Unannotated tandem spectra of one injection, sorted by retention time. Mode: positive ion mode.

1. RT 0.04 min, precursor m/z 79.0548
79.0548=100,
77.0391=8,
75.6310=1,
71.4676=2,
63.9986=1,
53.0393=28,
51.0237=5

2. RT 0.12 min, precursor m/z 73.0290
73.0290=94,
71.4833=1,
58.0420=3,
55.0550=100,
55.0186=6,
53.0394=6

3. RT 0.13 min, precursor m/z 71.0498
71.0497=100,
53.0394=18,
53.0029=2

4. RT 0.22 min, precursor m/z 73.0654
73.0654=41,
71.0297=51,
56.0583=15,
56.0502=23,
55.9351=59,
55.0550=100

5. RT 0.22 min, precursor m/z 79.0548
79.0548=15,
77.0394=2,
77.0138=2,
76.5156=13,
74.9760=2,
74.9384=4,
72.9376=8,
71.2094=2,
67.5105=18,
60.0451=2,
58.5053=5,
57.9357=5,
56.9655=100,
53.0394=6

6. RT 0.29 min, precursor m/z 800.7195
490.6552=6,
448.6660=7,
272.7953=6,
258.8175=8,
256.8200=22,
254.8237=10,
198.8621=14,
196.8649=11,
140.9037=6,
138.9064=9,
98.9193=44,
96.9221=86,
82.9454=38,
80.9483=100

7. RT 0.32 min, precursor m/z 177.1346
160.0793=2,
159.9976=2,
153.9368=17,
149.0232=1,
146.9612=5,
135.9449=3,
135.9263=9,
128.9508=10,
118.0864=100,
95.0130=2,
94.8999=9,
60.0563=2,
58.0659=1,
55.9351=6

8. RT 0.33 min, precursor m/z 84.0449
84.0448=100,
56.0502=21

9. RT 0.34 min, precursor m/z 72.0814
72.0814=96,
57.0580=29,
56.0502=5,
55.0550=100,
55.0186=6,
53.0394=5

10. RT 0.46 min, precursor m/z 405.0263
289.0407=8,
258.9799=11,
249.0210=3,
236.9981=100,
154.9694=22,
147.0029=3,
132.9875=47,
131.0083=2,
103.0134=11,
96.0676=2,
87.9774=8,
80.9484=10,
71.0342=5,
62.9825=18

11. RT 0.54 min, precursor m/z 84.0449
84.0449=100,
56.0502=20

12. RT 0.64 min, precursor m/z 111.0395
106.0153=4,
98.9618=1,
97.0100=60,
94.0293=1,
88.0047=100,
87.0046=3,
83.0609=3,
78.9993=4,
77.0134=2,
57.9356=2,
56.9656=3,
55.0550=1

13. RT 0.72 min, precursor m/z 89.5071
87.0046=100,
77.9993=14,
72.9377=25,
72.0814=7,
72.0449=2,
71.9299=2,
55.9352=4

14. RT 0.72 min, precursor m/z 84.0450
84.0449=100,
56.0502=19

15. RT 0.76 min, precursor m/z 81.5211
79.0547=9,
79.0184=4,
70.0132=1,
56.9655=100,
53.0394=2

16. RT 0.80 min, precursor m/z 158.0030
158.0033=2,
148.0183=2,
130.0077=2,
129.9789=3,
125.0026=100,
112.0759=3,
111.9685=9,
106.9922=65,
97.0079=64,
88.9527=2,
78.9975=24,
75.9359=2,
70.9424=2,
60.9871=2

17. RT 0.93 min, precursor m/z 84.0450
84.0449=100,
72.0286=1,
56.0502=19

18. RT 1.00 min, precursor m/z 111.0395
106.0150=4,
97.0099=56,
88.0047=100,
87.0044=4,
83.0608=2,
83.0497=1,
78.9992=4,
77.0133=2,
57.9355=2,
56.9656=3,
55.0553=1

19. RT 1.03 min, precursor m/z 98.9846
98.9846=100,
97.0100=8,
96.0098=9,
90.9480=6,
88.0046=16,
87.0045=79,
77.9993=13,
72.9377=11,
71.0498=3,
68.9941=1,
57.9355=1,
56.9656=3

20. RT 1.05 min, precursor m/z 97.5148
95.0121=3,
86.0069=19,
77.0018=2,
74.9982=2,
72.9378=3,
70.9425=2,
70.0657=8,
70.0295=2,
69.0453=5,
56.9655=100,
56.9430=2,
56.0502=2,
55.9350=2,
55.0550=2

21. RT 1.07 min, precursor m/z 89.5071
87.0045=100,
77.9993=14,
72.9377=26,
72.0814=6,
72.0449=2,
71.9298=2,
55.9352=5

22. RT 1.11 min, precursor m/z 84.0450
84.0449=100,
72.0285=1,
56.0502=18

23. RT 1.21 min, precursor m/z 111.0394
106.0149=4,
97.0099=68,
94.0293=2,
88.0047=100,
87.0045=4,
83.0610=3,
78.9994=4,
77.0133=2,
68.0502=2,
57.9355=2,
56.9655=4

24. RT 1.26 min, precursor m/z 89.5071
87.0045=100,
77.9993=13,
74.9981=1,
72.9377=26,
72.0814=7,
72.0449=2,
71.9299=2,
55.9351=6

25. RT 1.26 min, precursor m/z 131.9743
126.9616=3,
125.9611=2,
122.0193=100,
108.9511=2,
107.9508=3,
104.0091=4,
99.0036=59,
97.0079=14,
90.9036=9,
86.0968=24,
80.9931=5,
78.9975=5,
71.9299=2,
60.9872=2

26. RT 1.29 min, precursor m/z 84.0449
84.0448=100,
72.0284=1,
56.0502=19

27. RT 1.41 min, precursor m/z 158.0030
158.0033=2,
148.0185=2,
130.0082=2,
129.9789=2,
125.0026=100,
120.0238=2,
112.0759=3,
111.9687=7,
106.9922=64,
97.0080=66,
84.9603=2,
78.9976=24,
70.9424=2,
60.9871=2

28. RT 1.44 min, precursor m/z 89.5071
87.0045=100,
77.9992=13,
74.9981=1,
72.9377=23,
72.0813=7,
72.0450=2,
71.9299=2,
55.9351=4

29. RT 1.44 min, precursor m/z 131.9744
125.9612=3,
122.0194=100,
108.9510=3,
107.9508=3,
104.0088=4,
99.0036=58,
97.0080=13,
90.9036=8,
86.0969=20,
80.9932=5,
78.9975=6,
72.9304=2,
71.9298=2,
60.9871=4

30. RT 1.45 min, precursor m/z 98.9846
98.9846=100,
97.0100=7,
96.0097=7,
90.9482=5,
88.0046=18,
87.0045=72,
81.0703=1,
77.9993=10,
72.9377=13,
71.0610=1,
71.0497=3,
57.9355=1,
56.9657=3,
55.9350=1

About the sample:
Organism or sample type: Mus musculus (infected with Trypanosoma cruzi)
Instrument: Q Exactive
Run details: method: polar C18, positive mode, Q Exactive; treatment: vehicle; health: acute Chagas disease; material: blood plasma; latitude and longitude as deposited: 35.19 N, 97.44 W; extract: methanol (100%)
Dataset: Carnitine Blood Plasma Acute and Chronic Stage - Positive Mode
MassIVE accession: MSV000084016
